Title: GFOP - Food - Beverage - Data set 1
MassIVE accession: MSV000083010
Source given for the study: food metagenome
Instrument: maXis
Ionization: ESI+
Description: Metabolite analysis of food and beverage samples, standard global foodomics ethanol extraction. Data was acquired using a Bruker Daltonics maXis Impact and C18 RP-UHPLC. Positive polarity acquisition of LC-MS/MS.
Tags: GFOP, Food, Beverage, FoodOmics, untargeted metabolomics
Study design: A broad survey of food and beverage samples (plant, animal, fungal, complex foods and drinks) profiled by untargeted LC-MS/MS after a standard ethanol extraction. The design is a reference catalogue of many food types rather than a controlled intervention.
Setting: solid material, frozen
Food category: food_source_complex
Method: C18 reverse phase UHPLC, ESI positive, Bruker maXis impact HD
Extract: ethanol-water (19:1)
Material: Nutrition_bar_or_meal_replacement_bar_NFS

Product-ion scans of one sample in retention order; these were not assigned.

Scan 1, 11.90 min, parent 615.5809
abundant (over 25%):
615.5803

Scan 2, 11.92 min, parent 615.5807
abundant (over 25%):
615.5803
low abundance (up to 5%):
615.4545

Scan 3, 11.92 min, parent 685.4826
abundant (over 25%):
117.0900, 157.1017, 313.1966, 322.2101, 351.2243, 371.2381, 380.2440, 389.2531, 409.2644, 409.7665, 438.2893, 438.7920, 447.2946, 467.3092, 467.8069, 496.3323, 505.3343, 525.3505, 554.3760, 563.3724, 621.4238, 679.4561

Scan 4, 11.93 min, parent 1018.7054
abundant (over 25%):
1018.7068
low abundance (up to 5%):
679.4696, 853.5851, 911.6266, 1016.7400

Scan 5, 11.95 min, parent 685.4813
abundant (over 25%):
351.2230, 371.2424, 380.2473, 380.7469, 389.2496, 409.2683, 429.2824, 438.2883, 438.7884, 439.2890, 447.2901, 448.2932, 467.3031, 467.8089, 496.3297, 505.3345, 506.3392, 525.3499, 554.3640, 563.3725, 621.4128, 679.4582

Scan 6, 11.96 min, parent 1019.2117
abundant (over 25%):
1019.2095
low abundance (up to 5%):
99.0806, 117.0943, 157.1006, 215.1465, 679.4620, 737.5099, 853.5832, 1017.2100

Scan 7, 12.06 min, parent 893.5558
abundant (over 25%):
539.2413, 540.2437, 615.2566, 893.5583
less abundant (5 to 25%):
541.2494, 616.2634
low abundance (up to 5%):
583.2336

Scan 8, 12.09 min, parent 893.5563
abundant (over 25%):
539.2415, 540.2445, 615.2575, 893.5575
less abundant (5 to 25%):
541.2484, 616.2603
low abundance (up to 5%):
583.2302, 614.2526

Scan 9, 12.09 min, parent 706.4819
abundant (over 25%):
706.4839
low abundance (up to 5%):
380.2482, 409.2682, 467.8099, 496.8334, 525.3449, 641.5144, 679.4703, 686.8057

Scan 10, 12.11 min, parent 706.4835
abundant (over 25%):
706.4815
low abundance (up to 5%):
380.2461, 438.2908, 447.2904, 467.8078, 563.3818, 641.5085, 642.5217, 703.3127

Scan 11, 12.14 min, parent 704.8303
abundant (over 25%):
186.1227, 273.1866, 380.2499, 380.7484, 409.2654, 438.7907, 447.2940, 467.3121, 496.3244, 505.3309, 525.8466, 583.3888, 621.4191, 641.5099, 679.4634, 680.4952

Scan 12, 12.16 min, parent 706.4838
abundant (over 25%):
706.4836
low abundance (up to 5%):
157.1197, 186.1228, 351.2299, 371.2410, 380.2465, 389.2545, 409.2674, 409.7705, 438.2824, 438.7843, 447.2915, 467.3071, 467.8156, 496.3374, 505.3283, 525.3582, 554.3752, 563.3733, 679.4526

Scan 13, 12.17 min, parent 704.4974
abundant (over 25%):
186.1215, 331.2077, 380.2404, 381.2589, 389.2471, 409.2637, 409.7754, 438.2855, 438.7840, 447.2818, 467.3027, 467.8090, 496.3281, 496.8316, 554.3726, 563.3634, 621.4124, 679.4565

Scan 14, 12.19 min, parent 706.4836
abundant (over 25%):
706.4848
low abundance (up to 5%):
175.1330, 313.2032, 351.2229, 380.2453, 389.2589, 409.2687, 438.2869, 447.2939, 467.3084, 496.3314, 496.8333, 505.3379, 563.3803, 621.4207, 679.4603

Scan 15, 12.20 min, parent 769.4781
abundant (over 25%):
769.4764
less abundant (5 to 25%):
195.0029, 325.2102, 467.2511, 489.2369
low abundance (up to 5%):
170.9762, 326.2173, 468.2584, 490.2376, 641.5212, 767.4506

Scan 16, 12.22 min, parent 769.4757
abundant (over 25%):
769.4756
less abundant (5 to 25%):
170.9804, 325.2101, 467.2516, 489.2331
low abundance (up to 5%):
195.0012, 490.2366, 767.4728, 767.5387

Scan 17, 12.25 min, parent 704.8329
abundant (over 25%):
331.2052, 351.2213, 380.2433, 380.7479, 389.2494, 409.2660, 409.7687, 438.2887, 447.2962, 448.2978, 467.3079, 467.8085, 496.3364, 496.8301, 505.3351, 506.3372, 525.3539, 554.3675, 554.8805, 563.3752, 621.4216, 679.4601

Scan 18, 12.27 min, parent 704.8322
abundant (over 25%):
115.0724, 117.0922, 157.1005, 175.1311, 371.2422, 380.2459, 389.2505, 409.2625, 438.2876, 438.7866, 447.2921, 448.2899, 467.3037, 467.8074, 496.3340, 505.3356, 525.3520, 554.3766, 563.3795, 612.4161, 621.4200, 679.4579

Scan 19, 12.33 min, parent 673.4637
abundant (over 25%):
605.4766, 606.4796
less abundant (5 to 25%):
383.3188, 405.2952, 439.3776, 461.3645, 607.4797
low abundance (up to 5%):
90.9753, 384.3185, 406.3035

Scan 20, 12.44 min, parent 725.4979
abundant (over 25%):
725.4974
less abundant (5 to 25%):
148.9974, 599.5007, 600.5071, 685.4389, 686.4406, 722.4849
low abundance (up to 5%):
121.0980, 263.2361, 337.2774, 380.2445, 409.2627, 438.2913, 467.3103, 467.8123, 574.4813, 596.4795, 597.4792, 621.4296, 624.4975, 706.4812, 723.4944

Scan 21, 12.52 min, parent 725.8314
abundant (over 25%):
725.8319
low abundance (up to 5%):
148.9951, 380.2509, 389.2529, 409.2670, 409.7663, 438.2830, 447.2888, 467.3038, 496.3273, 496.8303, 525.3590, 554.3749, 574.4945, 596.4738, 599.5022, 600.5059, 679.4676, 685.4344, 686.4459, 722.4755, 723.4960

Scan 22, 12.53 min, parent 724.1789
abundant (over 25%):
148.9964, 380.2418, 438.2829, 467.3095, 573.4880, 595.4743, 596.4717, 599.5031, 600.5060, 685.4350, 686.4497, 721.4775, 722.4897
less abundant (5 to 25%):
389.2481, 409.2645, 496.3304, 505.3359, 525.3453, 564.3900, 597.4841, 641.4429, 679.4644

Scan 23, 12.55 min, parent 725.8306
abundant (over 25%):
725.8307
low abundance (up to 5%):
148.9969, 380.2477, 389.2495, 409.2677, 438.2856, 447.2979, 467.3124, 467.8099, 496.3325, 525.3488, 554.3735, 583.4000, 597.4806, 599.4998, 600.5123, 621.4211, 679.4589, 685.4372, 686.4393, 722.4807, 723.4874

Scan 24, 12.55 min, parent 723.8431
abundant (over 25%):
148.9966, 438.2888, 447.2924, 467.8103, 505.3339, 573.4938, 595.4700, 599.5040, 601.5204, 685.4406, 721.4782
less abundant (5 to 25%):
115.0729, 117.0920, 371.2359, 389.2503, 409.2637, 496.3313, 496.8359, 525.8528, 596.4789, 623.5026, 679.4636

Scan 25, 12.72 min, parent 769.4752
abundant (over 25%):
769.4782
less abundant (5 to 25%):
325.2094, 489.2386, 725.8278
low abundance (up to 5%):
170.9755, 195.0019, 326.2061, 327.2247, 467.2557, 468.2530, 469.2629, 490.2354, 491.2493, 725.4980, 726.1639, 767.4652

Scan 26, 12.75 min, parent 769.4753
abundant (over 25%):
769.4777
less abundant (5 to 25%):
170.9783, 325.2111, 489.2393
low abundance (up to 5%):
195.0002, 327.2276, 467.2513, 468.2544, 469.2665, 491.2419, 725.8303, 726.1611

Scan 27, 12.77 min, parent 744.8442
abundant (over 25%):
148.9955, 599.5046, 621.4863, 744.8433
less abundant (5 to 25%):
167.0065, 463.2261, 467.2537, 600.5035, 622.4879, 725.8270, 726.1589
low abundance (up to 5%):
308.2941, 441.2343, 623.4709, 639.4984

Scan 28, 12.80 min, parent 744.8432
abundant (over 25%):
148.9965, 599.5036, 621.4852, 744.8425
less abundant (5 to 25%):
467.2548, 469.2592, 600.5082, 622.4884
low abundance (up to 5%):
123.1170, 167.0081, 195.0032, 409.2654, 465.2355, 496.3253, 623.4967, 639.4938, 726.1629

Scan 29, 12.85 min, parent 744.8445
abundant (over 25%):
148.9975, 621.4852, 744.8445
less abundant (5 to 25%):
599.5041, 622.4885
low abundance (up to 5%):
123.1188, 167.0056, 195.0009, 263.2401, 380.2438, 409.7675, 438.7918, 447.2908, 463.2238, 465.2402, 467.2552, 469.2626, 485.2610, 496.3312, 600.5060, 623.4863, 639.5092

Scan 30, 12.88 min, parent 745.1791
abundant (over 25%):
745.1797
less abundant (5 to 25%):
148.9965, 599.5038, 621.4871, 743.4625
low abundance (up to 5%):
81.0695, 167.0067, 175.1338, 263.2337, 308.2968, 409.2673, 467.2540, 467.3051, 467.8064, 469.2679, 525.8508, 600.5078, 622.4893, 623.5009, 639.4924, 679.4619, 737.5010

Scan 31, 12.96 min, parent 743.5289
abundant (over 25%):
148.9954, 599.5038, 621.4849
less abundant (5 to 25%):
186.1201, 380.7531, 389.2509, 409.2690, 438.2892, 438.7864, 463.2210, 467.2507, 467.3043, 467.8093, 496.3295, 525.3484, 525.8494, 554.3701, 563.3841, 583.3934, 600.5037, 622.4850, 679.4598

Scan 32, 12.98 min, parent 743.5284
abundant (over 25%):
148.9964, 599.5060, 621.4874
less abundant (5 to 25%):
95.0868, 109.1002, 195.0007, 380.2507, 389.2487, 409.2677, 438.2825, 461.2055, 465.2366, 467.2542, 467.3066, 467.8096, 496.3291, 525.3517, 583.3888, 600.5071, 622.4862, 679.4591, 737.5068

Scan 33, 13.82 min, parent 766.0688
abundant (over 25%):
145.0454, 644.0116
less abundant (5 to 25%):
146.0504, 392.0164, 622.0266, 645.0142, 695.9819, 739.9684
